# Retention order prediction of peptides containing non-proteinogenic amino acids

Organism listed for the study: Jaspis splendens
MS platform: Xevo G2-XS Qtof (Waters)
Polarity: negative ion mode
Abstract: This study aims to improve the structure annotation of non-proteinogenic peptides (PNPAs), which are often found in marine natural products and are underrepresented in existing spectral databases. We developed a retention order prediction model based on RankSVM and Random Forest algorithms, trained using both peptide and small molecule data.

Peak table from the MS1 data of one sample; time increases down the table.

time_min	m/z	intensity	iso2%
2.53	146.941	2.8e2	-
2.54	359.073	6.4e2	-
2.54	361.071	3.1e2	-
2.54	145.935	4.6e2	-
2.54	447.959	3.1e2	-
2.54	195.821	2.8e2	-
2.54	145.931	4.8e2	-
2.55	468.031	3.7e2	-
2.55	235.922	3.0e2	-
2.55	447.971	2.8e2	-
2.55	207.845	2.9e2	-
2.55	102.953	3.8e2	-
2.56	207.834	2.9e2	-
2.56	370.116	4.7e2	-
2.56	447.958	2.9e2	-
2.56	235.928	3.5e2	-
2.56	146.937	4.0e2	-
2.56	323.104	2.7e2	-
2.57	116.927	2.4e2	-
2.57	205.842	2.7e2	-
2.58	146.942	4.0e2	-
2.58	145.927	3.1e2	-
2.58	199.804	4.8e2	-
2.58	370.111	3.4e2	-
2.59	217.867	3.4e2	-
2.59	323.108	3.0e2	-
2.60	146.938	2.6e2	-
2.60	101.942	3.3e2	-
2.60	361.079	2.5e2	-
2.60	125.872	3.1e2	-
2.60	101.940	2.7e2	-
2.63	91.005	3.0e2	-
2.64	127.870	2.6e2	-
2.65	101.939	2.9e2	-
2.65	116.928	3.2e2	-
2.65	199.808	3.6e2	-
2.65	102.948	2.4e2	-
2.68	116.927	3.0e2	-
2.68	199.803	5.0e2	-
2.68	146.942	2.6e2	-
2.69	127.872	2.5e2	-
2.69	235.926	3.9e2	-
2.69	199.808	5.0e2	-
2.70	145.928	2.9e2	-
2.71	235.923	3.1e2	-
2.71	199.806	3.9e2	-
2.71	91.005	2.6e2	-
2.72	205.839	2.5e2	-
2.72	160.844	2.5e2	-
2.72	125.871	2.4e2	-
2.72	195.813	5.6e2	-
2.72	145.932	4.4e2	-
2.72	146.938	2.5e2	-
2.73	207.838	3.4e2	-
2.73	125.872	2.6e2	-
2.75	199.802	3.5e2	-
2.75	125.876	3.2e2	-
2.75	235.926	3.3e2	-
2.75	127.871	2.7e2	-
2.76	199.806	4.8e2	-
2.78	145.935	3.5e2	-
2.78	125.872	3.2e2	-
2.79	235.934	2.9e2	-
2.80	199.804	5.2e2	-
2.80	235.926	3.6e2	-
2.80	116.929	3.2e2	-
2.81	199.800	3.8e2	-
2.81	102.950	3.0e2	-
2.82	146.942	2.6e2	-
2.82	199.805	4.5e2	-
2.82	101.941	3.2e2	-
2.83	145.930	5.0e2	-
2.83	125.879	2.5e2	-
2.85	116.927	3.3e2	-
2.85	145.930	4.1e2	-
2.87	199.805	6.2e2	-
2.87	116.926	2.6e2	-
2.88	125.875	4.3e2	-
2.88	116.928	4.4e2	-
2.89	235.925	3.6e2	-
2.89	101.940	2.5e2	-
2.90	145.931	4.3e2	-
2.91	125.875	2.6e2	-
2.91	199.805	4.5e2	-
2.92	235.929	4.6e2	-
2.92	161.848	2.4e2	-
2.92	91.004	4.9e2	-
2.93	205.839	3.1e2	-
2.93	145.928	2.6e2	-
2.94	145.936	3.1e2	-
2.94	101.941	2.4e2	-
2.94	235.940	2.4e2	-
2.95	235.926	3.3e2	-
2.95	116.928	3.0e2	-
2.96	145.931	4.0e2	-
2.96	91.001	3.6e2	-
2.96	135.900	2.6e2	-
2.96	162.841	2.6e2	-
2.96	91.000	3.0e2	-
2.97	199.806	5.4e2	-
